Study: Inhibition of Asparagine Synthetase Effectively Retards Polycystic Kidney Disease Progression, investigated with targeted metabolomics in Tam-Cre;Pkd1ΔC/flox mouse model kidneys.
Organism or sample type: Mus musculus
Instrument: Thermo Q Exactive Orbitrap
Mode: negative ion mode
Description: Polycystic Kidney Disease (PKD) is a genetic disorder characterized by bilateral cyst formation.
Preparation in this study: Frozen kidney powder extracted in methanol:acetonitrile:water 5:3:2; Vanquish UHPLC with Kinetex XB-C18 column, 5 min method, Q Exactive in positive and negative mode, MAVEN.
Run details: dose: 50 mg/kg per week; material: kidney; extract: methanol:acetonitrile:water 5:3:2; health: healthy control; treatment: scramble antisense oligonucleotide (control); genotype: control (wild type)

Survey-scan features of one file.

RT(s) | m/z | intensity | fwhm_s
108 | 342.088 | 1.1e6 | 1
108 | 410.912 | 7.9e5 | 1
108 | 363.018 | 7.8e5 | 1
108 | 321.044 | 5.0e6 | 1
108 | 221.082 | 1.4e6 | 1
108 | 349.002 | 8.6e5 | 1
108 | 199.090 | 8.4e5 | 2
108 | 201.023 | 1.9e6 | 1
108 | 514.284 | 1.9e6 | 2
109 | 241.072 | 1.4e6 | 1
109 | 248.080 | 9.0e6 | 1
109 | 145.963 | 1.9e6 | 3
109 | 497.167 | 1.3e6 | 1
110 | 488.822 | 1.1e7 | 1
110 | 502.838 | 6.4e6 | 1
110 | 480.791 | 3.9e6 | 1
110 | 486.824 | 3.7e6 | 1
110 | 492.818 | 3.6e6 | 1
110 | 478.794 | 3.2e6 | 1
110 | 500.840 | 2.3e6 | 1
110 | 506.834 | 2.2e6 | 1
110 | 505.813 | 2.0e6 | 2
110 | 320.042 | 1.1e6 | 1
110 | 476.796 | 1.0e6 | 1
110 | 255.088 | 9.6e5 | 1
110 | 112.986 | 7.7e5 | 2
110 | 513.665 | 1.4e6 | 1
110 | 525.665 | 1.1e6 | 2
111 | 299.044 | 1.8e6 | 4
111 | 240.077 | 1.7e6 | 6
111 | 501.665 | 7.8e5 | 2
111 | 514.673 | 1.1e6 | 1
111 | 228.161 | 1.0e6 | 2
111 | 343.140 | 8.9e5 | 1
112 | 285.083 | 1.2e7 | 5
112 | 299.099 | 5.5e6 | 6
112 | 275.054 | 2.3e6 | 5
112 | 286.083 | 1.1e6 | 5
112 | 171.103 | 1.0e6 | 2
112 | 239.078 | 1.8e7 | 6
112 | 116.929 | 3.3e6 | 7
112 | 431.229 | 7.8e5 | 2
112 | 221.121 | 4.9e6 | 3
112 | 207.106 | 1.8e6 | 3
112 | 277.051 | 9.2e5 | 4
114 | 145.963 | 2.0e6 | 2
114 | 564.331 | 3.9e6 | 2
114 | 578.346 | 2.4e6 | 2
115 | 517.269 | 8.5e5 | 1
115 | 277.184 | 2.8e7 | 2
115 | 242.176 | 1.7e7 | 2
115 | 145.963 | 1.9e6 | 1
115 | 315.181 | 1.5e6 | 2
116 | 297.153 | 1.8e7 | 1
116 | 619.289 | 4.1e6 | 2
116 | 643.289 | 1.2e6 | 1
116 | 134.895 | 1.0e6 | 2
116 | 544.268 | 9.8e5 | 2
116 | 265.148 | 6.2e7 | 1
116 | 207.106 | 2.8e6 | 9
116 | 221.121 | 8.3e6 | 5
116 | 263.165 | 1.8e6 | 1
117 | 291.200 | 2.8e7 | 2
117 | 555.273 | 8.0e5 | 1
117 | 311.169 | 4.2e7 | 2
117 | 151.040 | 1.2e6 | 2
117 | 568.362 | 8.3e5 | 3
118 | 309.174 | 6.0e6 | 1
118 | 243.160 | 1.4e6 | 1
118 | 417.228 | 1.3e6 | 1
118 | 134.895 | 1.0e6 | 3
118 | 305.216 | 1.2e7 | 2
118 | 446.258 | 1.0e6 | 2
119 | 325.184 | 4.1e7 | 1
119 | 353.200 | 4.1e6 | 1
119 | 601.323 | 8.8e5 | 1
119 | 293.179 | 8.7e6 | 1
119 | 397.227 | 2.2e6 | 1
119 | 421.227 | 1.7e6 | 1
119 | 145.963 | 2.2e6 | 5
119 | 441.253 | 9.1e5 | 2
120 | 540.331 | 3.8e6 | 2
120 | 319.231 | 3.2e6 | 2
120 | 554.346 | 2.9e6 | 2
120 | 339.200 | 1.7e7 | 2
120 | 599.320 | 2.2e6 | 1
120 | 213.150 | 9.7e5 | 2
121 | 337.206 | 1.7e6 | 1
121 | 307.191 | 1.2e6 | 2
121 | 351.217 | 1.4e6 | 1
121 | 524.299 | 9.7e5 | 2
121 | 395.244 | 1.2e6 | 2
121 | 439.270 | 1.0e6 | 2
121 | 483.296 | 8.7e5 | 2
121 | 145.963 | 2.1e6 | 1
121 | 381.232 | 1.3e6 | 1
121 | 473.283 | 1.3e6 | 1
121 | 106.041 | 9.1e5 | 2
122 | 802.560 | 3.6e6 | 16
122 | 830.592 | 1.0e6 | 21
122 | 826.560 | 1.0e6 | 15
122 | 816.576 | 2.7e6 | 19
122 | 293.176 | 1.2e6 | 2
122 | 343.213 | 8.7e5 | 2
123 | 428.248 | 8.3e5 | 1
123 | 145.963 | 2.0e6 | 1
124 | 143.108 | 8.1e5 | 1
124 | 145.963 | 2.1e6 | 2
124 | 179.071 | 1.2e6 | 2
125 | 554.346 | 2.1e7 | 2
125 | 540.331 | 1.9e7 | 2
125 | 143.108 | 2.3e6 | 2
125 | 145.963 | 2.1e6 | 1
126 | 134.895 | 2.8e6 | 2
126 | 612.261 | 8.9e5 | 3
126 | 239.060 | 7.2e6 | 1
126 | 223.028 | 2.2e6 | 1
126 | 445.187 | 1.5e6 | 1
126 | 431.171 | 1.2e6 | 2
126 | 240.059 | 1.1e6 | 1
127 | 191.108 | 1.1e6 | 2
127 | 465.304 | 4.3e6 | 1
128 | 239.129 | 7.9e5 | 2
128 | 582.378 | 5.7e6 | 4
128 | 568.362 | 4.7e6 | 4
128 | 365.164 | 2.2e6 | 14
128 | 366.221 | 1.0e6 | 3
129 | 116.929 | 9.1e6 | 2
130 | 473.218 | 9.7e5 | 1
130 | 117.929 | 1.1e6 | 6
130 | 157.123 | 1.5e7 | 2
130 | 134.895 | 2.5e6 | 5
130 | 145.963 | 2.4e6 | 6
130 | 487.419 | 1.8e6 | 2
130 | 211.134 | 1.4e6 | 2
130 | 366.221 | 1.3e6 | 1
130 | 255.197 | 1.2e6 | 1
130 | 463.328 | 1.1e6 | 1
131 | 277.181 | 1.0e6 | 1
131 | 235.134 | 1.2e6 | 1
131 | 865.502 | 7.9e6 | 1
132 | 580.362 | 8.3e5 | 4
133 | 375.294 | 4.7e7 | 35
133 | 351.203 | 2.0e7 | 10
133 | 365.218 | 1.1e7 | 18
133 | 305.197 | 8.1e6 | 18
133 | 519.391 | 3.9e6 | 8
133 | 411.170 | 2.2e6 | 9
133 | 425.185 | 1.2e6 | 19
133 | 195.139 | 1.1e6 | 1
133 | 114.934 | 1.0e6 | 2
133 | 449.294 | 9.7e5 | 6
133 | 352.202 | 8.5e5 | 10
133 | 841.502 | 3.4e6 | 2
133 | 844.607 | 9.3e5 | 21
133 | 116.929 | 2.8e7 | 2
133 | 134.895 | 3.6e6 | 2
133 | 480.310 | 9.0e5 | 4
134 | 257.176 | 2.6e6 | 1
134 | 346.260 | 1.3e6 | 1
134 | 116.929 | 8.6e7 | 2
134 | 158.939 | 2.3e6 | 1
134 | 166.040 | 1.4e6 | 2
134 | 332.244 | 1.3e6 | 1
134 | 91.022 | 1.3e6 | 5
134 | 817.502 | 1.9e7 | 2
134 | 867.518 | 3.5e6 | 2
134 | 767.487 | 1.4e6 | 2
134 | 90.834 | 9.4e5 | 2
134 | 216.854 | 1.7e6 | 4
134 | 149.010 | 1.4e6 | 2
135 | 118.927 | 2.8e6 | 1
135 | 233.155 | 8.6e5 | 1
135 | 729.178 | 6.4e6 | 5
135 | 158.939 | 3.1e6 | 1
135 | 166.040 | 1.9e6 | 4
135 | 387.097 | 1.2e6 | 5
135 | 166.044 | 9.5e5 | 5
135 | 171.139 | 1.0e7 | 2
135 | 501.435 | 2.7e6 | 2
135 | 477.344 | 1.3e6 | 1
136 | 117.929 | 1.3e7 | 2
136 | 746.168 | 2.0e6 | 4
136 | 165.041 | 1.8e7 | 5
136 | 793.502 | 9.2e6 | 1
136 | 313.079 | 8.7e6 | 5
136 | 239.060 | 4.6e6 | 5
136 | 843.518 | 3.0e6 | 2
136 | 524.278 | 2.2e6 | 2
136 | 719.149 | 2.0e6 | 4
136 | 223.028 | 1.7e6 | 5
136 | 314.077 | 1.5e6 | 5
136 | 167.038 | 1.4e6 | 5
136 | 315.075 | 1.3e6 | 5
136 | 297.047 | 8.8e5 | 5
136 | 810.529 | 8.2e5 | 8
136 | 134.895 | 3.4e6 | 2
136 | 112.986 | 1.1e6 | 6
137 | 145.963 | 2.2e6 | 2
137 | 869.534 | 1.2e6 | 3
137 | 114.934 | 7.2e6 | 4
137 | 271.228 | 1.2e6 | 3
137 | 116.929 | 1.4e8 | 1
137 | 118.927 | 3.8e6 | 2
137 | 743.487 | 8.5e5 | 2
138 | 366.222 | 1.2e6 | 4
138 | 269.212 | 8.0e5 | 3
138 | 145.963 | 2.3e6 | 7
138 | 221.155 | 9.3e5 | 1
138 | 83.025 | 7.7e5 | 1
138 | 313.238 | 7.7e5 | 2
139 | 216.854 | 3.0e6 | 4
139 | 366.222 | 1.2e6 | 8
139 | 116.929 | 1.7e8 | 3
139 | 118.927 | 5.2e6 | 3
139 | 453.271 | 2.6e6 | 22
139 | 467.287 | 2.3e6 | 28
139 | 118.933 | 1.4e6 | 6
139 | 185.155 | 8.5e5 | 2
139 | 769.502 | 1.0e7 | 2
139 | 845.534 | 8.9e5 | 4
140 | 159.939 | 7.8e5 | 5
140 | 819.518 | 7.4e6 | 3
140 | 233.155 | 3.0e6 | 1
140 | 297.244 | 9.5e5 | 2
141 | 202.079 | 3.2e6 | 109
141 | 235.170 | 1.3e6 | 1
141 | 134.895 | 2.7e6 | 2
141 | 500.278 | 1.8e6 | 4
142 | 112.986 | 1.2e6 | 7
142 | 524.278 | 1.2e6 | 4
142 | 273.186 | 9.3e5 | 1
142 | 116.929 | 1.7e8 | 2
142 | 117.929 | 1.9e7 | 2
142 | 881.519 | 5.3e6 | 3
142 | 341.174 | 3.3e6 | 14
143 | 114.934 | 8.9e6 | 5
143 | 134.895 | 2.7e6 | 1
143 | 343.171 | 1.4e6 | 12
143 | 429.213 | 1.1e6 | 3
144 | 116.929 | 1.8e8 | 4
144 | 117.929 | 2.0e7 | 2
144 | 118.927 | 5.4e6 | 4
144 | 795.518 | 2.8e6 | 4
144 | 159.939 | 1.0e6 | 5
144 | 205.160 | 9.4e6 | 1
145 | 250.145 | 6.6e6 | 1
145 | 118.927 | 5.3e6 | 5
146 | 199.170 | 9.1e5 | 2
146 | 114.934 | 8.5e6 | 3
146 | 500.234 | 4.7e6 | 1
146 | 536.381 | 1.0e6 | 67
146 | 134.895 | 3.0e6 | 5
146 | 199.170 | 5.3e6 | 1
146 | 529.466 | 2.9e6 | 2
146 | 112.986 | 1.2e6 | 2
146 | 505.375 | 8.1e5 | 2
147 | 299.259 | 1.0e6 | 2
147 | 116.929 | 1.5e8 | 1
147 | 297.244 | 9.2e5 | 2
148 | 216.854 | 3.8e6 | 16
148 | 145.963 | 2.3e6 | 4
148 | 159.939 | 1.3e6 | 2
148 | 389.309 | 6.0e7 | 55
148 | 857.518 | 9.6e6 | 3
148 | 883.534 | 3.6e6 | 3
148 | 391.315 | 1.5e6 | 54
148 | 821.534 | 1.5e6 | 6
149 | 116.929 | 1.7e8 | 2
149 | 117.929 | 2.0e7 | 4
149 | 99.926 | 7.9e5 | 8
150 | 112.986 | 1.2e6 | 3
150 | 225.186 | 8.0e5 | 2
150 | 771.518 | 4.6e6 | 2
150 | 116.929 | 1.9e8 | 3
150 | 134.895 | 3.0e6 | 4
151 | 118.927 | 5.6e6 | 3
151 | 213.186 | 9.1e5 | 2
151 | 117.929 | 2.2e7 | 2
151 | 301.217 | 1.4e6 | 1
152 | 239.060 | 8.5e5 | 1
153 | 500.278 | 1.3e6 | 4
153 | 213.186 | 1.3e6 | 1
154 | 145.963 | 2.2e6 | 5
155 | 277.217 | 1.9e6 | 2
155 | 117.929 | 1.8e7 | 2
156 | 327.233 | 2.4e7 | 1
156 | 118.927 | 5.4e6 | 5
156 | 657.528 | 3.1e6 | 1
156 | 363.210 | 9.1e5 | 1
156 | 134.895 | 4.3e6 | 5
157 | 116.928 | 1.7e8 | 3
157 | 145.963 | 2.2e6 | 2
157 | 533.406 | 3.6e6 | 52
157 | 833.519 | 1.7e6 | 4
157 | 793.502 | 1.3e6 | 3
158 | 390.313 | 1.3e7 | 55
158 | 391.306 | 1.9e6 | 52
158 | 116.929 | 1.7e8 | 4
160 | 112.986 | 1.2e6 | 4
160 | 134.895 | 2.8e6 | 1
161 | 116.928 | 1.7e8 | 3
161 | 134.895 | 3.0e6 | 3
162 | 303.233 | 2.3e7 | 2
162 | 227.202 | 1.1e7 | 2
162 | 557.497 | 3.6e6 | 2
162 | 633.528 | 2.9e6 | 2
162 | 216.854 | 3.9e6 | 11
162 | 145.963 | 2.2e6 | 5
162 | 859.534 | 9.3e5 | 6
163 | 909.550 | 3.2e6 | 4
163 | 329.249 | 1.5e6 | 2
163 | 112.986 | 1.1e6 | 1
164 | 118.933 | 1.5e6 | 2
164 | 769.503 | 1.3e6 | 2
164 | 773.534 | 7.7e5 | 2
165 | 159.939 | 1.2e6 | 9
165 | 118.927 | 5.3e6 | 4
165 | 583.513 | 2.3e6 | 2
165 | 253.217 | 8.1e6 | 2
166 | 116.929 | 1.8e8 | 5
166 | 117.929 | 2.2e7 | 7
166 | 134.895 | 4.0e6 | 4
166 | 112.986 | 1.2e6 | 4
166 | 159.939 | 1.1e6 | 1
167 | 145.963 | 2.3e6 | 2
167 | 279.233 | 1.8e7 | 2
167 | 609.528 | 3.4e6 | 2
168 | 116.928 | 1.9e8 | 3
168 | 118.933 | 1.6e6 | 2
169 | 241.217 | 2.9e6 | 2
169 | 571.513 | 9.9e5 | 2
170 | 117.929 | 2.1e7 | 2
170 | 99.926 | 7.7e5 | 5
170 | 887.556 | 4.9e6 | 4
170 | 145.963 | 2.4e6 | 4
170 | 116.929 | 1.9e8 | 2
170 | 117.929 | 2.3e7 | 2
170 | 114.934 | 1.0e7 | 10
170 | 112.986 | 1.2e6 | 2
171 | 885.550 | 3.0e7 | 5
171 | 311.169 | 1.6e6 | 61
171 | 98.395 | 1.4e6 | 4
171 | 325.184 | 1.3e6 | 75
171 | 888.559 | 1.1e6 | 4
171 | 339.200 | 8.3e5 | 32
171 | 99.926 | 8.0e5 | 1
171 | 389.293 | 9.4e5 | 2
172 | 241.217 | 5.5e6 | 2
172 | 99.926 | 8.5e5 | 2
172 | 117.929 | 2.1e7 | 2
172 | 571.513 | 1.5e6 | 2
172 | 305.249 | 2.3e6 | 2
172 | 112.986 | 1.1e6 | 2
172 | 279.233 | 1.0e6 | 2
173 | 116.928 | 1.9e8 | 2
173 | 134.895 | 3.2e6 | 3
174 | 116.929 | 1.7e8 | 1
174 | 116.928 | 1.9e8 | 2
175 | 159.939 | 1.5e6 | 9
175 | 217.854 | 1.3e6 | 29
175 | 267.233 | 1.2e6 | 3
176 | 112.986 | 1.2e6 | 4
176 | 99.926 | 8.6e5 | 3
177 | 117.929 | 2.3e7 | 3
177 | 114.934 | 1.0e7 | 2
177 | 118.927 | 5.9e6 | 6
177 | 116.928 | 2.0e8 | 4
177 | 745.503 | 2.9e6 | 5
177 | 145.963 | 2.2e6 | 5
177 | 311.296 | 1.1e6 | 4
177 | 99.926 | 8.2e5 | 1
178 | 159.939 | 1.5e6 | 3
178 | 331.264 | 1.4e6 | 2
178 | 116.928 | 1.9e8 | 3
179 | 134.895 | 2.0e6 | 2
180 | 99.926 | 8.6e5 | 2
180 | 114.934 | 8.9e6 | 1
180 | 145.963 | 2.4e6 | 7
180 | 159.939 | 1.4e6 | 2
181 | 116.928 | 1.8e8 | 2
181 | 217.854 | 1.3e6 | 2
182 | 99.926 | 7.8e5 | 2
182 | 217.854 | 1.4e6 | 2
183 | 116.928 | 1.6e8 | 1
184 | 118.933 | 1.7e6 | 2
184 | 99.926 | 8.0e5 | 2
184 | 586.532 | 4.1e6 | 3
184 | 112.986 | 1.3e6 | 8
184 | 159.939 | 1.8e6 | 2
184 | 301.238 | 1.1e6 | 2
185 | 116.928 | 2.1e8 | 4
185 | 255.233 | 7.5e7 | 2
185 | 585.528 | 1.1e7 | 3
185 | 114.934 | 1.0e7 | 2
185 | 134.895 | 6.0e6 | 4
185 | 511.473 | 2.1e6 | 2
185 | 417.341 | 1.6e6 | 3
185 | 351.221 | 1.6e6 | 2
185 | 366.269 | 1.4e6 | 68
